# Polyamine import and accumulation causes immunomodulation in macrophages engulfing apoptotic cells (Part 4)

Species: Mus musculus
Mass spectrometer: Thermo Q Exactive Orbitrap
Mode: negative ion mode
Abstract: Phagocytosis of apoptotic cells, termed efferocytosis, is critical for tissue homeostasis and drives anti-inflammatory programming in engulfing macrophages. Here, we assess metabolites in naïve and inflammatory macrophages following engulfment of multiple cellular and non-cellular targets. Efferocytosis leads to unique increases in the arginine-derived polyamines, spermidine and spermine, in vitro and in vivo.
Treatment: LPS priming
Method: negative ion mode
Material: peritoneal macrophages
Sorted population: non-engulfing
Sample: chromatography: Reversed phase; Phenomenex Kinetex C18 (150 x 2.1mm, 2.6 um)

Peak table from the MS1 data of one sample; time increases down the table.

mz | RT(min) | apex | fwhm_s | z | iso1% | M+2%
830.591 | 3.75 | 5.8e4 | 2 | 1 | 58 | -
130.956 | 3.75 | 5.5e4 | 2 | - | - | -
94.924 | 3.75 | 5.4e4 | 2 | - | - | -
123.066 | 3.75 | 3.8e4 | 18 | - | - | -
180.077 | 3.75 | 3.5e4 | 6 | - | - | -
256.846 | 3.75 | 2.8e4 | 7 | - | - | -
351.202 | 3.75 | 2.7e4 | 2 | - | - | -
96.044 | 3.75 | 1.7e4 | 17 | - | - | -
190.061 | 3.75 | 1.6e4 | 4 | - | - | -
176.082 | 3.75 | 1.6e4 | 2 | - | - | -
144.922 | 3.76 | 1.8e5 | 2 | - | - | -
100.932 | 3.76 | 1.3e5 | 2 | - | - | -
844.607 | 3.76 | 1.0e5 | 2 | 1 | 46 | 28
79.029 | 3.76 | 8.9e4 | 73 | - | - | -
104.952 | 3.76 | 7.1e4 | 1 | - | - | -
788.544 | 3.76 | 6.6e4 | 3 | 1 | 52 | -
134.046 | 3.76 | 6.6e4 | 2 | - | - | -
208.934 | 3.76 | 5.9e4 | 2 | - | - | -
792.574 | 3.76 | 3.7e4 | 2 | - | - | -
554.345 | 3.76 | 3.7e4 | 3 | - | - | -
116.971 | 3.77 | 1.7e5 | 1 | - | - | -
187.097 | 3.77 | 1.7e5 | 1 | - | - | -
156.990 | 3.77 | 1.6e5 | 1 | - | - | -
159.938 | 3.77 | 1.3e5 | 2 | - | - | -
182.954 | 3.77 | 1.2e5 | 2 | - | - | -
239.969 | 3.77 | 1.2e5 | 2 | - | - | -
144.040 | 3.77 | 1.0e5 | 4 | - | - | -
155.962 | 3.77 | 9.7e4 | 1 | - | - | -
122.071 | 3.77 | 8.8e4 | 2 | - | - | -
174.933 | 3.77 | 8.2e4 | 1 | - | - | -
136.966 | 3.77 | 8.1e4 | 1 | - | - | -
139.896 | 3.77 | 7.4e4 | 1 | - | - | -
343.994 | 3.77 | 6.3e4 | 2 | - | - | -
156.943 | 3.77 | 4.8e4 | 3 | - | - | -
153.991 | 3.77 | 3.0e4 | 3 | - | - | -
218.827 | 3.77 | 1.8e5 | 1 | - | - | -
171.957 | 3.77 | 1.7e5 | 2 | - | - | -
103.955 | 3.77 | 1.6e5 | 2 | - | - | -
201.025 | 3.77 | 1.5e5 | 1 | - | - | -
89.939 | 3.77 | 1.4e5 | 2 | - | - | -
105.953 | 3.77 | 1.3e5 | 2 | - | - | -
146.907 | 3.77 | 1.2e5 | 2 | - | - | -
149.993 | 3.77 | 9.7e4 | 3 | - | - | -
173.955 | 3.77 | 8.7e4 | 1 | - | - | -
91.938 | 3.77 | 6.9e4 | 1 | - | - | -
192.957 | 3.77 | 6.7e4 | 1 | - | - | -
138.859 | 3.77 | 6.5e4 | 2 | - | - | -
187.009 | 3.77 | 6.3e4 | 1 | - | - | -
148.905 | 3.77 | 5.8e4 | 1 | - | - | -
210.930 | 3.77 | 5.3e4 | 2 | - | - | -
110.998 | 3.77 | 5.0e4 | 3 | - | - | -
142.974 | 3.77 | 4.9e4 | 1 | - | - | -
201.892 | 3.78 | 1.6e5 | 1 | - | - | -
206.959 | 3.78 | 1.1e5 | 3 | - | - | -
119.923 | 3.78 | 1.0e5 | 1 | - | - | -
242.176 | 3.78 | 5.7e4 | 1 | - | - | -
112.936 | 3.78 | 2.8e4 | 2 | - | - | -
129.018 | 3.78 | 1.9e4 | 8 | - | - | -
72.992 | 3.78 | 1.6e5 | 57 | - | - | -
174.953 | 3.78 | 1.6e5 | 2 | - | - | -
180.939 | 3.78 | 1.3e5 | 2 | - | - | -
149.904 | 3.78 | 1.2e5 | 2 | - | - | -
320.880 | 3.78 | 9.7e4 | 1 | - | - | -
156.996 | 3.78 | 8.4e4 | 4 | - | - | -
115.932 | 3.78 | 7.2e4 | 3 | - | - | -
279.870 | 3.78 | 6.0e4 | 1 | - | - | -
208.957 | 3.78 | 5.2e4 | 3 | - | - | -
124.965 | 3.78 | 5.1e4 | 1 | - | - | -
98.954 | 3.78 | 4.9e4 | 2 | - | - | -
196.884 | 3.78 | 4.5e4 | 2 | - | - | -
382.550 | 3.78 | 4.3e4 | 2 | - | - | -
358.843 | 3.78 | 3.9e4 | 1 | - | - | -
346.055 | 3.78 | 3.1e4 | 5 | - | - | -
142.978 | 3.78 | 2.8e4 | 4 | - | - | -
277.874 | 3.79 | 1.6e5 | 2 | - | - | -
164.888 | 3.79 | 1.1e5 | 3 | - | - | -
240.907 | 3.79 | 1.1e5 | 3 | - | - | -
354.851 | 3.79 | 9.0e4 | 6 | - | - | -
356.847 | 3.79 | 9.0e4 | 1 | - | - | -
103.002 | 3.79 | 8.3e4 | 8 | - | - | -
318.884 | 3.79 | 7.1e4 | 1 | - | - | -
151.902 | 3.79 | 7.1e4 | 2 | - | - | -
161.888 | 3.79 | 6.6e4 | 2 | - | - | -
294.895 | 3.79 | 5.3e4 | 2 | - | - | -
378.851 | 3.79 | 3.0e4 | 2 | - | - | -
117.930 | 3.79 | 2.9e4 | 2 | - | - | -
179.943 | 3.79 | 2.5e4 | 5 | - | - | -
120.037 | 3.79 | 2.0e4 | 6 | - | - | -
178.944 | 3.80 | 1.8e5 | 6 | - | - | -
236.915 | 3.80 | 1.8e5 | 3 | - | - | -
292.899 | 3.80 | 1.3e5 | 3 | - | - | -
290.903 | 3.80 | 1.3e5 | 3 | - | - | -
204.903 | 3.80 | 8.5e4 | 3 | - | - | -
201.903 | 3.80 | 5.3e4 | 3 | - | - | -
198.904 | 3.80 | 4.8e4 | 3 | - | - | -
239.911 | 3.80 | 4.0e4 | 3 | - | - | -
316.889 | 3.80 | 3.4e4 | 4 | - | - | -
340.795 | 3.80 | 3.4e4 | 6 | - | - | -
426.022 | 3.80 | 3.1e4 | 12 | - | - | -
237.915 | 3.80 | 3.0e4 | 3 | - | - | -
144.976 | 3.80 | 2.6e4 | 3 | - | - | -
338.795 | 3.80 | 2.1e4 | 6 | - | - | -
99.970 | 3.80 | 1.8e4 | 5 | - | - | -
240.870 | 3.80 | 1.2e5 | 5 | - | - | -
238.869 | 3.80 | 7.7e4 | 6 | - | - | -
237.870 | 3.80 | 7.2e4 | 6 | - | - | -
234.871 | 3.80 | 6.5e4 | 4 | - | - | -
242.872 | 3.80 | 4.5e4 | 5 | - | - | -
206.905 | 3.80 | 3.4e4 | 3 | - | - | -
134.058 | 3.80 | 1.8e4 | 6 | - | - | -
85.039 | 3.80 | 1.3e4 | 3 | - | - | -
88.986 | 3.81 | 1.2e5 | 7 | - | - | -
236.870 | 3.81 | 4.0e4 | 5 | - | - | -
239.871 | 3.81 | 3.8e4 | 5 | - | - | -
352.856 | 3.81 | 3.6e4 | 12 | - | - | -
156.000 | 3.82 | 4.0e4 | 21 | - | - | -
334.797 | 3.82 | 1.6e4 | 5 | - | - | -
153.028 | 3.82 | 1.5e4 | 3 | - | - | -
174.991 | 3.82 | 7.8e4 | 6 | - | - | -
132.980 | 3.82 | 5.1e4 | 5 | - | - | -
337.796 | 3.82 | 2.3e4 | 6 | - | - | -
90.970 | 3.82 | 2.1e4 | 5 | - | - | -
296.937 | 3.82 | 1.9e4 | 3 | - | - | -
255.232 | 3.83 | 6.3e4 | 20 | - | - | -
182.988 | 3.83 | 2.8e4 | 4 | - | - | -
106.047 | 3.83 | 2.6e4 | 9 | - | - | -
154.927 | 3.83 | 2.4e4 | 12 | - | - | -
178.914 | 3.83 | 1.8e4 | 5 | - | - | -
93.000 | 3.83 | 1.7e4 | 8 | - | - | -
150.997 | 3.83 | 1.2e4 | 4 | - | - | -
299.098 | 3.83 | 1.4e5 | 13 | 1 | 8 | -
74.960 | 3.83 | 3.0e4 | 11 | - | - | -
318.857 | 3.83 | 1.3e4 | 3 | - | - | -
136.897 | 3.84 | 3.0e4 | 4 | - | - | -
199.169 | 3.84 | 1.9e4 | 2 | - | - | -
505.987 | 3.85 | 2.4e4 | 19 | - | - | -
138.909 | 3.85 | 1.7e4 | 7 | - | - | -
275.878 | 3.85 | 1.4e4 | 3 | - | - | -
66.016 | 3.85 | 6.4e4 | 17 | - | - | -
287.880 | 3.85 | 2.4e4 | 9 | - | - | -
152.885 | 3.85 | 2.4e4 | 8 | - | - | -
143.914 | 3.85 | 2.0e4 | 5 | - | - | -
142.995 | 3.85 | 1.2e4 | 3 | - | - | -
178.972 | 3.86 | 4.1e4 | 9 | - | - | -
275.054 | 3.86 | 2.0e4 | 6 | - | - | -
181.008 | 3.86 | 1.9e4 | 5 | - | - | -
174.985 | 3.86 | 1.7e4 | 5 | - | - | -
227.040 | 3.86 | 1.6e4 | 3 | - | - | -
221.121 | 3.87 | 1.6e5 | 21 | - | - | -
100.984 | 3.87 | 9.5e4 | 10 | - | - | -
256.902 | 3.87 | 8.6e4 | 10 | - | - | -
196.894 | 3.87 | 6.6e4 | 12 | - | - | -
138.889 | 3.87 | 5.9e4 | 14 | - | - | -
98.965 | 3.87 | 5.4e4 | 13 | - | - | -
130.991 | 3.87 | 4.8e4 | 12 | - | - | -
158.924 | 3.87 | 3.5e4 | 11 | - | - | -
161.099 | 3.87 | 3.5e4 | 13 | - | - | -
336.868 | 3.87 | 2.8e4 | 9 | - | - | -
174.933 | 3.87 | 2.8e4 | 7 | - | - | -
298.864 | 3.87 | 2.4e4 | 5 | - | - | -
240.076 | 3.87 | 2.3e4 | 13 | - | - | -
196.909 | 3.87 | 2.0e4 | 20 | - | - | -
150.888 | 3.87 | 7.1e4 | 9 | - | - | -
118.898 | 3.87 | 3.9e4 | 11 | - | - | -
93.044 | 3.87 | 3.5e4 | 26 | - | - | -
247.896 | 3.87 | 2.6e4 | 8 | - | - | -
258.881 | 3.87 | 2.1e4 | 8 | - | - | -
327.863 | 3.87 | 2.0e4 | 6 | - | - | -
386.819 | 3.87 | 2.0e4 | 3 | - | - | -
273.883 | 3.87 | 1.9e4 | 10 | - | - | -
234.369 | 3.87 | 1.8e4 | 5 | - | - | -
218.851 | 3.87 | 1.7e4 | 3 | - | - | -
77.013 | 3.87 | 1.6e4 | 24 | - | - | -
133.922 | 3.87 | 1.4e4 | 5 | - | - | -
127.075 | 3.87 | 1.3e4 | 2 | - | - | -
346.836 | 3.88 | 2.1e4 | 5 | - | - | -
241.074 | 3.88 | 1.9e4 | 14 | - | - | -
93.027 | 3.88 | 7.2e4 | 26 | - | - | -
171.076 | 3.88 | 2.9e4 | 28 | - | - | -
124.003 | 3.89 | 2.9e4 | 31 | - | - | -
175.951 | 3.89 | 2.0e4 | 7 | - | - | -
118.950 | 3.89 | 1.7e4 | 5 | - | - | -
134.899 | 3.90 | 4.0e4 | 11 | - | - | -
218.068 | 3.90 | 1.8e4 | 3 | - | - | -
174.041 | 3.90 | 1.7e4 | 3 | - | - | -
239.104 | 3.90 | 1.5e4 | 3 | - | - | -
112.014 | 3.90 | 1.5e5 | 3 | - | - | -
66.008 | 3.90 | 1.3e5 | 3 | - | - | -
93.019 | 3.90 | 8.1e4 | 2 | - | - | -
162.077 | 3.90 | 5.2e4 | 3 | - | - | -
136.025 | 3.90 | 4.8e4 | 2 | - | - | -
136.014 | 3.90 | 2.9e4 | 7 | - | - | -
191.093 | 3.90 | 2.8e4 | 7 | - | - | -
146.046 | 3.90 | 2.8e4 | 5 | - | - | -
188.093 | 3.90 | 2.8e4 | 5 | - | - | -
109.998 | 3.90 | 2.8e4 | 2 | - | - | -
150.041 | 3.90 | 2.7e4 | 2 | - | - | -
154.025 | 3.90 | 2.6e4 | 5 | - | - | -
214.073 | 3.90 | 2.5e4 | 6 | - | - | -
153.029 | 3.90 | 2.5e4 | 3 | - | - | -
125.045 | 3.90 | 2.4e4 | 3 | - | - | -
118.014 | 3.90 | 2.1e4 | 2 | - | - | -
137.082 | 3.90 | 2.0e4 | 1 | - | - | -
133.013 | 3.90 | 1.5e4 | 8 | - | - | -
94.003 | 3.91 | 1.5e5 | 3 | - | - | -
148.061 | 3.91 | 8.5e4 | 3 | - | - | -
110.071 | 3.91 | 8.2e4 | 28 | - | - | -
135.066 | 3.91 | 8.0e4 | 4 | - | - | -
111.055 | 3.91 | 7.8e4 | 30 | - | - | -
84.019 | 3.91 | 6.9e4 | 4 | - | - | -
111.030 | 3.91 | 6.4e4 | 3 | - | - | -
135.030 | 3.91 | 6.4e4 | 10 | - | - | -
166.061 | 3.91 | 5.9e4 | 27 | - | - | -
117.044 | 3.91 | 5.7e4 | 22 | - | - | -
96.019 | 3.91 | 5.5e4 | 6 | - | - | -
137.009 | 3.91 | 5.2e4 | 2 | - | - | -
123.030 | 3.91 | 5.1e4 | 3 | - | - | -
127.025 | 3.91 | 5.1e4 | 1 | - | - | -
160.062 | 3.91 | 4.7e4 | 5 | - | - | -
124.014 | 3.91 | 4.4e4 | 3 | - | - | -
137.046 | 3.91 | 4.1e4 | 4 | - | - | -
174.077 | 3.91 | 4.0e4 | 5 | - | - | -
124.058 | 3.91 | 3.9e4 | 26 | - | - | -
68.024 | 3.91 | 3.9e4 | 3 | - | - | -
112.050 | 3.91 | 3.9e4 | 17 | - | - | -
191.056 | 3.91 | 3.9e4 | 10 | - | - | -
193.072 | 3.91 | 3.6e4 | 25 | - | - | -
188.057 | 3.91 | 3.3e4 | 6 | - | - | -
151.025 | 3.91 | 3.2e4 | 3 | - | - | -
135.944 | 3.91 | 3.1e4 | 6 | - | - | -
117.019 | 3.91 | 3.0e4 | 5 | - | - | -
149.082 | 3.91 | 2.8e4 | 4 | - | - | -
218.898 | 3.91 | 2.6e4 | 6 | - | - | -
164.056 | 3.91 | 2.5e4 | 3 | - | - | -
139.061 | 3.91 | 2.4e4 | 5 | - | - | -
204.088 | 3.91 | 2.3e4 | 12 | - | - | -
178.072 | 3.91 | 2.2e4 | 2 | - | - | -
199.073 | 3.91 | 2.2e4 | 2 | - | - | -
162.030 | 3.91 | 2.2e4 | 24 | - | - | -
93.021 | 3.91 | 2.0e4 | 16 | - | - | -
153.040 | 3.91 | 2.0e4 | 3 | - | - | -
102.029 | 3.91 | 2.0e4 | 24 | - | - | -
167.056 | 3.91 | 1.9e4 | 20 | - | - | -
120.030 | 3.91 | 1.8e4 | 2 | - | - | -
200.057 | 3.91 | 1.7e4 | 9 | - | - | -
163.025 | 3.91 | 1.7e4 | 2 | - | - | -
180.040 | 3.91 | 1.6e4 | 3 | - | - | -
151.069 | 3.91 | 1.5e4 | 20 | - | - | -
189.041 | 3.91 | 1.4e4 | 2 | - | - | -
196.072 | 3.91 | 1.2e4 | 3 | - | - | -
172.062 | 3.92 | 6.6e4 | 11 | - | - | -
173.046 | 3.92 | 5.0e4 | 17 | - | - | -
192.077 | 3.92 | 3.8e4 | 25 | - | - | -
147.030 | 3.92 | 3.4e4 | 19 | - | - | -
190.072 | 3.92 | 3.4e4 | 9 | - | - | -
143.035 | 3.92 | 3.3e4 | 13 | - | - | -
146.054 | 3.92 | 2.9e4 | 19 | - | - | -
137.071 | 3.92 | 2.8e4 | 22 | - | - | -
216.088 | 3.92 | 2.6e4 | 11 | - | - | -
159.030 | 3.92 | 2.6e4 | 12 | - | - | -
225.089 | 3.92 | 2.4e4 | 11 | - | - | -
174.066 | 3.92 | 2.4e4 | 19 | - | - | -
149.034 | 3.92 | 2.3e4 | 24 | - | - | -
212.093 | 3.92 | 2.2e4 | 13 | - | - | -
176.057 | 3.92 | 2.1e4 | 10 | - | - | -
129.044 | 3.92 | 2.1e4 | 21 | - | - | -
176.082 | 3.92 | 2.0e4 | 20 | - | - | -
203.056 | 3.92 | 1.8e4 | 6 | - | - | -
228.088 | 3.92 | 1.6e4 | 7 | - | - | -
203.093 | 3.92 | 1.6e4 | 9 | - | - | -
151.014 | 3.92 | 1.5e4 | 8 | - | - | -
163.050 | 3.92 | 1.4e4 | 3 | - | - | -
131.035 | 3.92 | 1.8e5 | 17 | - | - | -
175.061 | 3.92 | 9.2e4 | 20 | - | - | -
119.060 | 3.92 | 9.0e4 | 23 | - | - | -
162.066 | 3.92 | 8.9e4 | 23 | - | - | -
125.899 | 3.92 | 8.6e4 | 2 | - | - | -
202.072 | 3.92 | 4.1e4 | 5 | - | - | -
165.040 | 3.92 | 2.7e4 | 7 | - | - | -
176.045 | 3.92 | 2.5e4 | 21 | - | - | -
149.054 | 3.92 | 2.3e4 | 24 | - | - | -
191.019 | 3.92 | 2.0e4 | 21 | - | - | -
201.077 | 3.92 | 2.0e4 | 19 | - | - | -
210.078 | 3.92 | 1.9e4 | 13 | - | - | -
158.035 | 3.92 | 1.8e4 | 19 | - | - | -
178.061 | 3.93 | 7.0e4 | 29 | - | - | -
94.028 | 3.93 | 5.2e4 | 29 | - | - | -
146.023 | 3.93 | 4.0e4 | 22 | - | - | -
118.003 | 3.93 | 2.1e4 | 5 | - | - | -
167.045 | 3.93 | 1.8e4 | 26 | - | - | -
136.885 | 3.93 | 1.7e4 | 6 | - | - | -
110.036 | 3.93 | 1.5e4 | 19 | - | - | -
94.976 | 3.93 | 1.2e4 | 7 | - | - | -
154.050 | 3.94 | 1.7e4 | 2 | - | - | -
145.086 | 3.94 | 1.6e4 | 3 | - | - | -
346.055 | 3.94 | 1.4e4 | 9 | - | - | -
153.029 | 3.94 | 2.2e4 | 2 | - | - | -
196.971 | 3.94 | 1.8e4 | 5 | - | - | -
138.894 | 3.94 | 1.5e4 | 9 | - | - | -
70.011 | 3.94 | 1.3e4 | 15 | - | - | -
82.953 | 3.95 | 3.7e4 | 16 | - | - | -
296.828 | 3.95 | 2.4e4 | 15 | - | - | -
327.863 | 3.95 | 1.5e4 | 2 | - | - | -
120.037 | 3.95 | 1.3e4 | 8 | - | - | -
151.060 | 3.95 | 7.4e4 | 24 | - | - | -
125.898 | 3.95 | 6.4e4 | 2 | - | - | -
136.897 | 3.95 | 4.0e4 | 9 | - | - | -
207.105 | 3.95 | 3.0e4 | 26 | - | - | -
171.047 | 3.95 | 2.2e4 | 14 | - | - | -
136.990 | 3.95 | 1.9e4 | 13 | - | - | -
192.910 | 3.96 | 7.0e4 | 23 | - | - | -
152.082 | 3.96 | 2.4e4 | 27 | - | - | -
174.946 | 3.97 | 9.6e4 | 26 | - | - | -
272.883 | 3.97 | 8.2e4 | 14 | - | - | -
156.004 | 3.97 | 2.0e4 | 24 | - | - | -
94.982 | 3.97 | 1.1e4 | 5 | - | - | -
115.029 | 3.97 | 6.4e4 | 110 | - | - | -
115.989 | 3.97 | 4.7e4 | 28 | - | - | -
108.044 | 3.97 | 4.5e4 | 24 | - | - | -
164.082 | 3.97 | 4.0e4 | 25 | - | - | -
389.309 | 3.97 | 2.9e4 | 8 | - | - | -
208.934 | 3.97 | 2.4e4 | 12 | - | - | -
84.950 | 3.97 | 1.6e4 | 11 | - | - | -
339.795 | 3.97 | 1.5e4 | 3 | - | - | -
285.083 | 3.98 | 6.1e4 | 17 | - | - | -
125.053 | 3.98 | 4.8e4 | 26 | - | - | -
140.001 | 3.98 | 3.2e4 | 12 | - | - | -
106.047 | 3.98 | 3.1e4 | 19 | - | - | -
106.043 | 3.98 | 3.1e4 | 12 | - | - | -
83.043 | 3.98 | 2.1e4 | 23 | - | - | -
100.990 | 3.98 | 1.8e4 | 7 | - | - | -
134.023 | 3.98 | 1.6e4 | 5 | - | - | -
93.000 | 3.98 | 1.4e4 | 9 | - | - | -
188.093 | 3.98 | 1.3e4 | 8 | - | - | -
114.988 | 3.98 | 1.2e4 | 5 | - | - | -
118.950 | 3.98 | 1.2e4 | 4 | - | - | -
157.061 | 3.99 | 5.4e4 | 31 | - | - | -
183.066 | 3.99 | 3.0e4 | 19 | - | - | -
170.046 | 3.99 | 1.4e4 | 5 | - | - | -
102.955 | 3.99 | 1.3e4 | 3 | - | - | -
199.061 | 4.00 | 1.2e4 | 5 | - | - | -
112.981 | 4.00 | 1.5e4 | 4 | - | - | -
153.040 | 4.00 | 1.3e4 | 16 | - | - | -
135.055 | 4.01 | 7.5e4 | 26 | - | - | -
151.050 | 4.01 | 6.9e4 | 26 | - | - | -
214.858 | 4.01 | 3.5e4 | 18 | - | - | -
141.065 | 4.01 | 3.2e4 | 22 | - | - | -
292.836 | 4.01 | 2.2e4 | 16 | - | - | -
316.890 | 4.01 | 2.2e4 | 12 | - | - | -
117.986 | 4.01 | 2.1e4 | 20 | - | - | -
131.060 | 4.01 | 1.6e4 | 5 | - | - | -
219.088 | 4.01 | 1.4e4 | 12 | - | - | -
297.243 | 4.01 | 1.4e4 | 6 | - | - | -
217.853 | 4.02 | 7.8e4 | 19 | - | - | -
116.924 | 4.02 | 6.0e4 | 27 | - | - | -
295.831 | 4.02 | 5.8e4 | 13 | - | - | -
96.044 | 4.02 | 2.6e4 | 26 | - | - | -
168.077 | 4.02 | 1.9e4 | 19 | - | - | -
136.039 | 4.02 | 1.6e4 | 18 | - | - | -
118.028 | 4.02 | 1.4e4 | 16 | - | - | -
269.212 | 4.02 | 1.6e4 | 10 | - | - | -
203.056 | 4.02 | 1.6e4 | 11 | - | - | -
228.088 | 4.02 | 1.1e4 | 7 | - | - | -
338.794 | 4.04 | 2.7e4 | 15 | - | - | -
218.851 | 4.04 | 2.1e4 | 13 | - | - | -
130.956 | 4.04 | 1.7e4 | 14 | - | - | -
339.795 | 4.04 | 1.6e4 | 10 | - | - | -
125.899 | 4.04 | 2.8e4 | 4 | - | - | -
136.897 | 4.04 | 2.6e4 | 7 | - | - | -
142.061 | 4.04 | 1.9e4 | 17 | - | - | -
108.008 | 4.04 | 1.7e4 | 19 | - | - | -
111.038 | 4.04 | 1.7e4 | 15 | - | - | -
200.858 | 4.04 | 1.6e4 | 12 | - | - | -
158.955 | 4.04 | 1.2e4 | 5 | - | - | -
135.970 | 4.04 | 1.1e4 | 2 | - | - | -
153.066 | 4.05 | 3.4e4 | 22 | - | - | -
106.044 | 4.05 | 2.7e4 | 7 | - | - | -
126.066 | 4.05 | 2.5e4 | 24 | - | - | -
112.988 | 4.05 | 1.6e4 | 9 | - | - | -
110.043 | 4.07 | 1.1e5 | 32 | - | - | -
153.029 | 4.07 | 2.7e4 | 5 | - | - | -
122.042 | 4.07 | 1.3e4 | 6 | - | - | -
117.002 | 4.07 | 1.1e5 | 33 | - | - | -
147.055 | 4.07 | 2.5e4 | 22 | - | - | -
337.796 | 4.07 | 2.1e4 | 13 | - | - | -
125.899 | 4.07 | 2.0e4 | 5 | - | - | -
172.050 | 4.07 | 1.1e4 | 5 | - | - | -
112.022 | 4.07 | 9.1e3 | 3 | - | - | -
137.054 | 4.08 | 2.1e4 | 29 | - | - | -
141.984 | 4.08 | 1.9e4 | 26 | - | - | -
112.980 | 4.08 | 1.9e4 | 23 | - | - | -
109.035 | 4.08 | 1.7e4 | 21 | - | - | -
174.933 | 4.08 | 1.4e4 | 14 | - | - | -
119.047 | 4.08 | 1.3e4 | 7 | - | - | -
181.072 | 4.08 | 1.1e4 | 14 | - | - | -
121.039 | 4.09 | 1.7e5 | 28 | - | - | -
133.039 | 4.09 | 8.4e4 | 26 | - | - | -
96.976 | 4.09 | 4.2e4 | 47 | - | - | -
123.038 | 4.09 | 2.8e4 | 27 | - | - | -
232.978 | 4.09 | 2.5e4 | 27 | - | - | -
